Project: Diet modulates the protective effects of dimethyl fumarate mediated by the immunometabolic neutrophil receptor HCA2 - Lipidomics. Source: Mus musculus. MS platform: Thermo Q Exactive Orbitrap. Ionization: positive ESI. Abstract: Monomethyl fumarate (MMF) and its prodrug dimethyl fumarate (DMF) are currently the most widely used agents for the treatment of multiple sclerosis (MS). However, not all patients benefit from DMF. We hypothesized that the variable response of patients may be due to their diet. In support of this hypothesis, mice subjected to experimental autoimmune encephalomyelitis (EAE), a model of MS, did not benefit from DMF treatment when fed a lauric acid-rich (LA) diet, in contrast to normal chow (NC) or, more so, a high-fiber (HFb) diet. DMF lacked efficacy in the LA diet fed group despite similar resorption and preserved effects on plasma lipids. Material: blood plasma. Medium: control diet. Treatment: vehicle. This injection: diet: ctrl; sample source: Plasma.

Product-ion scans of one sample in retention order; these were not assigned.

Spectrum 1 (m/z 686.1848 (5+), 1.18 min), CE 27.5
283.1761 100.0
239.1495 92.8
327.2021 75.5
371.2280 69.7
287.1494 60.4
375.2028 53.8
243.1231 52.1
331.1759 52.0
415.2531 50.2
463.2538 42.7
419.2293 40.1
459.2809 39.3
507.2816 31.9
547.3363 24.1

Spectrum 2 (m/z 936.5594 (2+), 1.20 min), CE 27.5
133.0863 100.0
1834.0105 90.2
1833.0132 71.0
177.1126 29.0
1834.9977 18.2
131.0699 11.1
1832.0015 10.4
137.0597 6.0
327.2034 5.8
199.1326 5.7
175.0968 5.7
203.7802 5.3
283.1750 4.6
221.1390 4.5

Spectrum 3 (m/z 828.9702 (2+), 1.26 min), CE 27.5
133.0863 100.0
1419.7953 61.9
525.2900 59.0
1375.7714 54.6
1463.8268 50.0
569.3156 48.4
481.2630 48.2
437.2369 46.0
1331.7433 44.9
1287.7173 42.7
613.3427 39.6
1507.8448 30.6
393.2103 30.5
1618.9141 27.8

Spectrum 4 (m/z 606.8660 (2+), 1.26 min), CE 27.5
898.0000 100.0
898.5003 83.9
89.0599 77.2
133.0864 51.3
899.0020 39.6
87.0443 20.1
1173.6150 17.7
801.7654 17.2
177.1131 16.1
1174.6057 15.5
801.4380 13.4
1172.5995 8.1
131.0707 6.6
91.9490 6.4

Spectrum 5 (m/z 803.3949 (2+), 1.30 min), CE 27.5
1567.8497 100.0
803.4059 41.3
1568.8451 14.6
174.2057 5.2

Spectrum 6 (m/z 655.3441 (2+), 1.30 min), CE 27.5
655.3534 100.0
1287.7153 4.3
963.5370 2.4
964.0381 1.7
133.0861 1.3
1288.7067 0.5

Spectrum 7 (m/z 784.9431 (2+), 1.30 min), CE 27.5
133.0863 100.0
1331.7435 78.0
1375.7751 69.9
525.2896 61.3
1287.7164 58.4
1243.6884 56.5
481.2641 50.9
569.3156 50.8
1419.7950 44.2
437.2367 44.1
393.2104 38.8
1199.6650 36.1
349.1845 31.9
613.3430 27.0

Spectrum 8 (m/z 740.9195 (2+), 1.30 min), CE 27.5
133.0863 100.0
1243.6876 44.5
1287.7184 37.5
481.2631 36.6
1199.6626 35.5
525.2906 35.4
437.2370 32.6
1155.6379 31.2
393.2109 24.9
1331.7362 24.2
349.1846 24.2
569.3160 24.0
305.1577 19.3
177.1126 18.3

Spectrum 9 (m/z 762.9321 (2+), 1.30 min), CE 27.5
133.0863 100.0
1287.7166 49.3
1331.7450 45.6
525.2894 40.8
1243.6919 39.0
1125.1196 37.0
481.2635 35.1
1124.6193 33.3
393.2103 30.1
1199.6644 29.1
569.3172 27.9
437.2367 27.9
1375.7668 26.2
349.1842 25.5

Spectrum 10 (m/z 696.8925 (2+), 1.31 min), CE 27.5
133.0863 100.0
1155.6378 41.5
1199.6638 38.6
1243.6919 33.4
481.2629 31.7
1111.6110 30.2
525.2905 29.0
437.2368 27.8
393.2102 23.4
349.1838 21.6
177.1126 19.1
305.1577 17.6
1067.5813 17.5
569.3160 16.3

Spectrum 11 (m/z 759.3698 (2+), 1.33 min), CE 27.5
1479.7970 100.0
759.3783 34.6
1480.8002 15.6
164.4219 6.9

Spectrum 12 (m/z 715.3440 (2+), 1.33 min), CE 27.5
1391.7456 100.0
715.3508 28.8
1392.7385 13.8
154.6373 7.3

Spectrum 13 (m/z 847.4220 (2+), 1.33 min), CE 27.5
1655.9021 100.0
847.4321 58.1
1656.8813 14.9
183.9888 5.4

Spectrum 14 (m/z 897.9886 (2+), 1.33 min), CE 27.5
897.9998 100.0
1773.0018 2.1
1772.0105 1.8

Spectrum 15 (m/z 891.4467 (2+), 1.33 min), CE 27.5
1743.9546 100.0
1744.9500 15.1
193.7728 5.4

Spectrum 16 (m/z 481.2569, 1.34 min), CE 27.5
481.2638 100.0
89.0599 2.0
91.9534 1.3
133.0866 1.0
87.0443 0.6
135.0039 0.5

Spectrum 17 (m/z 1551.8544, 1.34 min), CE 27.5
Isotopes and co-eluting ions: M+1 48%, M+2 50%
1551.8755 100.0
172.4323 4.5
1357.7938 0.6
667.6158 0.6

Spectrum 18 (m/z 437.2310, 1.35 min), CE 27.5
437.2371 100.0
91.9538 1.7
89.0602 1.2
91.9475 1.0
396.9948 0.6
87.0449 0.6
339.1174 0.5

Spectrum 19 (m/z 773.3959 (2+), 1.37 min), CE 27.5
1507.8490 100.0
773.4063 52.7
1508.8551 19.0
167.5388 5.1

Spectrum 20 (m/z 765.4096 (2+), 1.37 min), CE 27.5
765.4193 100.0
1507.8477 2.7
133.0863 1.0

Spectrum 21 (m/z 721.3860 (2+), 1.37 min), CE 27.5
721.3932 100.0
1419.7970 3.5
133.0865 1.9
1420.7987 0.6

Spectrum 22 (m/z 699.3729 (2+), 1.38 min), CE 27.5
699.3798 100.0
1375.7703 3.7
133.0863 3.3
177.1133 0.6
1376.7611 0.6

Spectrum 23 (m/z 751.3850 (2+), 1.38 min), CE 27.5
1463.8232 100.0
751.3932 47.5
1464.8234 26.9
162.6470 7.2
133.0845 6.4

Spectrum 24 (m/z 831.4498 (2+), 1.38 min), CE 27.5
831.4586 100.0
1639.9312 2.1

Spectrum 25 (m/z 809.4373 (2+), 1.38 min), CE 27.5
809.4460 100.0
1595.9004 2.9
133.0855 0.5

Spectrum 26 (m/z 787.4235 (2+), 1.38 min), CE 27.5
787.4325 100.0
1551.8721 2.7
133.0855 0.6
1552.8650 0.6

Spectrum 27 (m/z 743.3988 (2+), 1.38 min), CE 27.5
743.4063 100.0
1463.8228 3.0
133.0861 1.4

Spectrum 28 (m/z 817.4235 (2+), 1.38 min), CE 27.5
1595.9021 100.0
817.4331 68.5
1596.8939 19.6
177.3228 5.3

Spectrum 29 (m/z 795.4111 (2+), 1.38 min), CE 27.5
1552.8785 100.0
1551.8757 65.3
795.4199 31.3
1553.8746 10.8
133.0842 9.0
172.5421 5.2
172.4306 3.2

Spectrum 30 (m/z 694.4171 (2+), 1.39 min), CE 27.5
133.0864 100.0
177.1127 23.9
155.0708 9.5
1349.7253 8.6
111.0445 8.0
239.1500 8.0
131.0706 7.6
283.1762 7.1
113.0602 6.9
137.0602 6.1
195.1231 6.1
1348.7344 5.5
199.0971 5.5
243.1234 5.5

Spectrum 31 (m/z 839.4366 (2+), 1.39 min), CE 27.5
1640.9301 100.0
1639.9330 63.6
839.4459 41.1
1641.8993 10.6
182.3253 5.5
133.0837 4.7
182.2139 3.3

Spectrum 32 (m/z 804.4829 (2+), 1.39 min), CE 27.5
133.0864 100.0
177.1127 30.5
1569.8529 26.3
1570.8550 19.5
131.0707 8.7
155.0707 7.8
327.2019 7.1
283.1764 7.0
111.0444 6.5
175.0974 6.2
113.0601 6.0
239.1495 5.7
137.0602 5.6
221.1389 4.9

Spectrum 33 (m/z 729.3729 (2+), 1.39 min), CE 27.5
1420.7986 100.0
133.0864 73.9
1419.7985 72.1
729.3795 23.7
177.1126 17.1
1421.7957 11.2
111.0444 6.7
155.0709 5.8
283.1764 5.4
131.0707 5.3
157.8691 5.3
137.0604 5.2
113.0600 4.3
175.0968 4.3

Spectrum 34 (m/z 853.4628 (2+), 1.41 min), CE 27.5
853.4718 100.0
1683.9518 2.1
133.0862 1.4

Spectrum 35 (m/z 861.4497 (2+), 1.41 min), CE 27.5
1684.9565 100.0
1683.9603 59.8
861.4593 47.4
1685.9451 13.5
133.0844 6.7
187.2181 5.2
187.1067 3.1

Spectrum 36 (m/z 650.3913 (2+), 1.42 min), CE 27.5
133.0863 100.0
177.1127 21.9
155.0709 11.1
131.0711 9.2
111.0445 8.8
195.1236 8.3
95.0496 8.1
243.1239 6.9
113.0601 6.3
239.1495 6.0
199.0973 5.6
137.0602 5.6
1260.6478 5.4
91.9499 5.2

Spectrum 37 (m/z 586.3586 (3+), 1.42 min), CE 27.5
133.0863 100.0
396.9934 52.0
995.5093 37.2
951.4746 36.0
1039.5372 29.0
1040.5475 21.7
768.7107 20.8
155.0705 20.0
1001.1700 19.8
825.2855 17.7
381.0311 17.6
177.1126 17.3
1140.8055 16.5
390.0473 16.0

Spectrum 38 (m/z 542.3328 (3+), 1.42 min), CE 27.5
1169.8997 100.0
1086.6783 90.1
936.9744 83.0
325.8677 61.0
332.3455 60.2
133.0861 59.0
285.4778 57.7
209.2389 57.2
128.3410 53.4
177.1103 42.5

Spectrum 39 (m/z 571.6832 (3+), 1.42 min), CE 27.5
133.0867 100.0
396.9952 73.7
431.7162 46.3
320.5094 46.2
263.4920 42.2
337.0558 41.6
119.4101 28.7

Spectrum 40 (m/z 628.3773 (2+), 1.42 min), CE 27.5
89.0600 100.0
133.0863 80.3
87.0444 21.9
177.1123 13.5
239.1496 9.4
95.0495 8.8
91.9505 7.7
111.0443 6.4
113.0600 6.1
243.1236 6.0
155.0704 5.6
195.1231 5.4
1216.6193 5.3
287.1494 5.3

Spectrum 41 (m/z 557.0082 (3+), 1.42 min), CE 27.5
896.0887 100.0
283.2620 75.4
133.0863 68.9
125.9625 59.7
143.5387 56.4

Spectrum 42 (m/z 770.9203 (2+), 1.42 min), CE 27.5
133.0863 100.0
1347.7217 41.4
1259.6648 37.4
1303.6935 36.4
541.2640 32.0
497.2368 31.1
585.2896 29.2
1391.7451 25.3
1215.6406 24.9
453.2104 23.5
629.3148 22.8
409.1832 19.5
365.1573 18.3
177.1128 18.3

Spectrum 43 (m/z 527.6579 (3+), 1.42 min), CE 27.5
381.0295 100.0
980.0889 88.5
896.5963 84.9
382.1391 82.2
497.2389 82.2
260.9737 69.4
165.7998 64.6
265.2611 64.5
141.0182 60.3
194.1630 57.6
113.5280 52.3
127.1650 49.6
131.6139 49.3
120.8778 41.9

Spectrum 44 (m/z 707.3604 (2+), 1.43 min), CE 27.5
1375.7709 100.0
707.3666 34.5
133.0863 21.9
1376.7672 16.0
152.8630 6.9
177.1131 6.5

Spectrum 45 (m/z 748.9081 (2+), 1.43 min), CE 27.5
133.0863 100.0
1259.6638 45.3
1303.6887 44.5
541.2632 36.4
1215.6434 36.1
497.2370 32.8
1347.7180 32.0
409.1846 30.3
1171.6093 28.2
585.2905 26.2
453.2115 24.4
321.1313 19.2
177.1128 18.1
629.3175 17.7

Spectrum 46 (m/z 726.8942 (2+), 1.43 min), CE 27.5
133.0863 100.0
1259.6652 42.9
1215.6377 41.2
541.2659 32.7
497.2385 30.6
1303.6851 27.7
453.2107 26.8
1171.6108 26.6
177.1127 22.9
585.2903 21.6
409.1839 21.4
1127.5764 20.9
365.1580 16.7
321.1315 15.8

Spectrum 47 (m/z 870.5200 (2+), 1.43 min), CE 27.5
133.0864 100.0
177.1127 29.9
1701.9434 29.8
1702.9349 29.1
131.0701 9.2
371.2294 7.3
239.1498 7.3
1699.9506 6.7
283.1767 6.5
155.0702 6.5
221.1391 6.2
137.0600 6.0
134.0897 5.2
1700.9531 4.7

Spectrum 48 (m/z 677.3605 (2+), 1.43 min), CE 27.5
677.3667 100.0
133.0863 31.8
177.1127 6.3
1331.7441 3.4
155.0708 3.4
111.0446 3.3
113.0602 3.0
131.0710 2.2
137.0605 2.2
95.0497 2.2
199.0978 1.9
130.0863 1.6
99.0444 1.5
175.0978 1.2

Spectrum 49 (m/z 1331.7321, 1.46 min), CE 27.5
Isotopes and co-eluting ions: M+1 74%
1331.7458 100.0
91.9526 10.2
147.9719 5.4
286.9570 3.0
91.9476 2.9
108.9736 2.6

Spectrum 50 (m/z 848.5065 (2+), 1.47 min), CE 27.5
133.0864 100.0
177.1126 35.3
1657.9017 18.3
1658.9000 16.9
131.0702 7.8
283.1756 7.4
137.0598 7.2
175.0966 6.7
134.0892 6.3
155.0706 6.2
239.1499 6.0
371.2294 6.0
243.1240 5.6
1656.8795 5.4

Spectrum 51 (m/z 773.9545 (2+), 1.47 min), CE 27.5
1508.8512 100.0
133.0863 76.0
1507.8508 68.3
177.1125 23.5
1509.8593 19.8
283.1759 8.5
111.0439 7.5
131.0701 6.7
113.0597 5.8
195.1230 5.8
155.0697 5.7
175.0970 4.5
239.1488 4.4
375.2033 4.1

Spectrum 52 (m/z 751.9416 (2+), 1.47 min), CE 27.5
133.0863 100.0
1464.8247 45.4
1463.8290 28.6
177.1127 23.4
1465.8143 7.8
131.0708 7.3
155.0701 7.3
111.0445 6.9
113.0602 6.2
137.0602 6.1
175.0972 5.5
283.1752 4.7
327.2026 4.0
239.1500 3.9

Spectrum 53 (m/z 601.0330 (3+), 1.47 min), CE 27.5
133.0859 100.0
967.6337 34.4
540.7719 32.9
393.0257 31.0
866.6840 29.3
581.4200 26.7
739.2583 25.1
308.7176 24.7
296.9374 24.0
181.4136 21.1
190.3889 18.6
157.2273 16.7

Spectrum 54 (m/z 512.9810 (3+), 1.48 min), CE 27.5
184.0737 100.0
1482.1273 9.8
185.0771 9.2
1526.5807 9.1
1200.8964 9.1
613.2313 8.9
216.7311 8.1
390.0895 8.1
271.5374 7.8
250.0890 7.1

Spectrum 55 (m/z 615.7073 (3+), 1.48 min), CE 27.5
133.0859 100.0
778.1352 51.0
664.6998 46.2
903.6735 46.1
800.5610 45.2
554.4316 43.3
626.7231 40.9
562.1097 40.3
177.1132 39.1
240.7285 38.6
405.8554 38.2
548.7972 36.5
279.5735 34.6
239.0661 34.6

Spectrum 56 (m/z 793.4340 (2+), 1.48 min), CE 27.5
133.0863 100.0
497.2391 45.7
585.2922 36.8
541.2646 35.3
1347.7108 35.2
1392.7428 34.3
1436.7874 33.2
199.1336 31.3
409.1852 29.8
629.3180 27.5
177.1118 24.9
1303.7087 22.6
1348.7224 22.1
1304.6884 21.3

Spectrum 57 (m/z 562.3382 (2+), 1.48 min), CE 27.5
89.0601 100.0
91.9529 99.0
87.0446 54.1
133.0863 53.4
737.1304 34.7
220.6140 33.5
542.7976 32.5
93.2792 28.6
120.0849 26.3

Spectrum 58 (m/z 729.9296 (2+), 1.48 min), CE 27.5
133.0863 100.0
177.1127 27.3
1421.8132 12.9
1420.8026 12.4
111.0443 9.2
113.0600 8.4
155.0703 8.1
137.0599 7.2
131.0709 6.9
239.1491 6.6
195.1242 6.2
134.0903 6.0
327.2035 5.1
283.1770 4.9

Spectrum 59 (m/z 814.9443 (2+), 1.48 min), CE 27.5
133.0863 100.0
1348.7144 40.7
497.2362 31.1
1392.7491 30.7
199.1331 30.1
585.2928 29.3
1304.6984 28.7
1436.7709 27.4
1479.7866 27.2
541.2642 24.8
177.1124 23.9
1347.7106 22.1
629.3156 20.7
1260.6902 20.6

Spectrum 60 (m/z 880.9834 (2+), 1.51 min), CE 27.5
133.0855 100.0
1198.0452 54.8
563.2211 38.5
298.5621 38.5
258.4289 30.0
187.0737 28.9

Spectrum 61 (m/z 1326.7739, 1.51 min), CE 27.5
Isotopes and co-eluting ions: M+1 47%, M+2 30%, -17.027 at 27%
91.9541 100.0
133.0864 82.6
91.9481 61.3
789.1729 44.9
810.4886 37.3
824.7481 35.9
410.3235 35.8
239.7896 35.6
199.8127 34.5
407.2585 33.0
223.2616 31.6
271.1937 31.3

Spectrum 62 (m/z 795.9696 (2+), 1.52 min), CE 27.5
133.0863 100.0
177.1120 29.9
1552.8683 29.9
1553.8925 16.4
1210.8409 12.5
1341.9865 11.6
491.3981 10.4
501.3022 9.7
524.4356 9.6
131.0703 9.3
111.0443 8.2
113.0600 6.9
147.2993 6.6
137.4656 6.5

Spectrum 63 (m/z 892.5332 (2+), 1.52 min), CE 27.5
133.0865 100.0
1745.9580 33.1
1224.7323 25.6
177.1133 22.7
1484.4158 22.7
778.7402 22.3
771.9592 19.6
349.9210 15.5
155.0699 13.8

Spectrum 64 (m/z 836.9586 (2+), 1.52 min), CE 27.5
133.0858 100.0
1601.5413 40.9
615.3880 36.5
523.7872 33.5
391.1875 31.9
384.6886 28.4
148.2843 23.9
228.0853 23.4
153.2246 20.4
125.9109 18.8

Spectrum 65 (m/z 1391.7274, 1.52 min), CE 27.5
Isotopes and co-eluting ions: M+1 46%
1174.0757 100.0
582.2963 80.0
404.2321 77.3
921.7944 73.5
129.8882 71.9
236.9869 70.4

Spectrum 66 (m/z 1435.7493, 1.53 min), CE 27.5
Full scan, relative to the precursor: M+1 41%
1435.7578 100.0
380.6685 19.8
171.9441 14.5
105.7788 14.3
128.2591 13.9
227.6874 13.2

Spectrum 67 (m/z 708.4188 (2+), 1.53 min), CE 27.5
133.0863 100.0
177.1129 26.7
131.0704 8.4
137.0601 7.5
113.0601 7.5
239.1494 7.4
1376.7433 6.9
111.0444 6.7
199.0971 6.1
99.0442 6.1
243.1237 5.6
155.0708 5.3
1377.7277 5.2
134.0895 5.0

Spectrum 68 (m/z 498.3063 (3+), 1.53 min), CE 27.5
104.1075 100.0
1130.8247 70.4
149.8707 68.0
365.0148 67.9
281.0833 65.0
693.8075 63.7
549.6866 59.8
611.5729 59.0
184.0750 58.1
542.7587 57.4
465.7926 56.3
486.9897 53.7
166.0686 52.2
201.1112 49.5

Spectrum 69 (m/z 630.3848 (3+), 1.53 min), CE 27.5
133.0858 100.0
1791.9135 43.8
1392.6432 40.1
177.1128 38.9
1112.4355 36.7
527.6155 32.7
470.6395 29.9
561.4129 28.9
619.3061 28.4
203.1776 24.5
268.6862 24.0
326.3141 23.3
162.7574 17.5

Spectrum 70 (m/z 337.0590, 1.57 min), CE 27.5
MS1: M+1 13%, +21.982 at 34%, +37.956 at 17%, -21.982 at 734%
337.0626 100.0
204.0247 22.9
279.0573 12.7
203.0778 8.4
247.0674 6.1
233.0520 5.0
132.0037 4.9
138.0529 4.9
221.0874 4.1
217.0566 3.0
178.0093 2.3
91.9518 2.3
160.0345 1.8
175.0452 1.6

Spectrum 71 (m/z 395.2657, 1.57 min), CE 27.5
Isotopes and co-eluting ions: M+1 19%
91.9510 100.0
378.2464 95.5
160.0768 72.6
82.0311 54.7
120.9538 51.4
65.0918 49.7

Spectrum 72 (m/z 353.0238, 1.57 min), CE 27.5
223.1301 100.0
225.1092 95.1
309.0401 93.7

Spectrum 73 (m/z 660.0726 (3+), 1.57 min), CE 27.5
1756.6122 100.0
1852.7043 97.6
412.3842 86.2
561.8148 83.6
453.0245 70.8
439.2170 66.3
192.9347 62.9
191.6173 55.1
160.5734 49.2

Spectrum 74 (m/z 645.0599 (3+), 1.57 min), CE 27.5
353.0274 100.0
353.0695 6.3
133.0859 5.3
1436.0646 4.2
866.8972 3.8
1126.5017 3.7
402.4973 3.2
293.5038 3.1
326.5995 3.1

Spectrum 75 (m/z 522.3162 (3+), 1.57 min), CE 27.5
1433.3636 100.0
435.9435 64.6
179.3438 50.7
206.2455 48.6
185.3821 48.3
143.0654 46.9
148.9259 43.3
125.7048 37.1

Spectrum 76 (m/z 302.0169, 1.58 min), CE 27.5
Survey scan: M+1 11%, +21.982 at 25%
227.1185 100.0
270.1244 82.9
112.0998 9.6
158.0606 7.1

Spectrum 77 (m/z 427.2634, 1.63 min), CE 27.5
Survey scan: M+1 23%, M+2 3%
427.2680 100.0

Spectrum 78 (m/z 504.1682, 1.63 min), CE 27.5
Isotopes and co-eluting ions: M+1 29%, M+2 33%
267.0805 100.0
146.0605 76.8
504.1739 13.7
203.1185 9.8
125.0156 7.5
179.0631 6.3
238.1000 5.5
175.0869 5.1
298.1226 4.5
207.0580 3.2

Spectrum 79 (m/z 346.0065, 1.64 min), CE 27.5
91.9504 100.0
302.0307 63.2
123.0494 51.3
279.0058 43.8
51.9771 36.3

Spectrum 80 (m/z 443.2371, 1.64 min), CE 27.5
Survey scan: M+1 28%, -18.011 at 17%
443.2402 100.0
85.0288 23.0
91.9500 16.0
262.2091 9.4
69.0700 8.6
327.8162 8.2
91.9549 7.6

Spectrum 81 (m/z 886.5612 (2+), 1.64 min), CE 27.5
133.0858 100.0
177.1124 31.9
522.1152 28.5
323.2588 26.9
359.6049 25.2
191.8669 24.6
155.0688 23.8
187.3951 22.3
123.6229 18.5
145.7169 15.4

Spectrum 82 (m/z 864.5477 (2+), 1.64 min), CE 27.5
133.0862 100.0
177.1131 26.8
875.8754 20.2
1667.7952 19.2
323.2598 16.7
501.8592 14.7
247.4294 14.5
143.4038 11.6
143.9994 10.5
166.5816 10.4
160.7803 9.9

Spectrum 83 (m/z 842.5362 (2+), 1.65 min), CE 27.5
133.0864 100.0
1499.5590 30.4
538.7027 27.8
704.7579 27.4
323.2597 25.8
611.0092 25.5
537.1594 23.8
177.1119 23.7
222.8969 22.9
240.9316 19.8
255.7630 19.6
228.1802 17.3
221.6416 17.0
157.6715 15.7

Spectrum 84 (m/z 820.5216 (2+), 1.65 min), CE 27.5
133.0864 100.0
177.1122 49.4
323.2571 27.0
279.2332 26.3
340.4679 24.0
365.2919 22.2
239.1498 19.9
248.2495 18.2
202.2386 17.1
248.4240 16.8
163.3443 15.1
181.4959 14.6
131.0706 14.0
149.1434 13.7

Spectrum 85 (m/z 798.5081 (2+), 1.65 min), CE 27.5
133.0858 100.0
1494.5812 32.7
384.1227 22.7
236.1610 21.2
191.3774 16.2
162.7957 16.2

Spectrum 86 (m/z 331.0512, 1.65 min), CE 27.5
287.0555 100.0
243.0658 78.2
225.0560 57.5
305.0666 49.1
331.0480 44.8
269.0443 37.2
91.9488 28.5
91.9538 22.7
261.0781 20.3
266.0810 19.7
272.9339 14.1
52.9156 13.1
55.9176 11.7

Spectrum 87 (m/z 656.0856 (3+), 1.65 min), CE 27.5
735.5582 100.0
564.2990 98.3
1605.8109 91.9
586.6212 85.9
1013.9752 85.0
479.4576 83.8
803.5290 83.1
511.6949 74.4
399.9111 72.7
272.5129 60.2
138.6422 42.8
138.4288 39.9

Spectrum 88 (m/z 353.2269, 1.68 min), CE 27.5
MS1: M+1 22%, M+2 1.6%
353.2309 100.0
353.0345 2.2
353.1407 0.7
353.3212 0.7
353.3033 0.5

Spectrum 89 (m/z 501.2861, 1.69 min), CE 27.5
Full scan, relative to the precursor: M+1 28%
501.2908 100.0
219.1750 75.9
283.1224 47.6
265.1127 11.5
122.0714 10.7
139.0983 10.7
91.9482 9.7
91.9540 8.6
167.0937 7.0
381.0262 5.8
123.0792 5.3
283.1722 5.1
422.9341 5.1
144.0481 4.9

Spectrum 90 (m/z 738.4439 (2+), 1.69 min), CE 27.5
133.0862 100.0
177.1130 18.7
283.1756 13.7
1024.2863 10.0
551.5849 9.7
278.0317 8.7
155.0711 8.4
435.9410 7.5
460.1126 7.4
199.0977 7.4
286.1559 7.2
129.5236 7.1

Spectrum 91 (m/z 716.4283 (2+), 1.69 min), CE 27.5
133.0862 100.0
177.1129 26.0
155.0702 13.4
438.1893 10.4
283.1750 10.3
144.4586 10.2
328.0372 10.0
183.9278 9.6
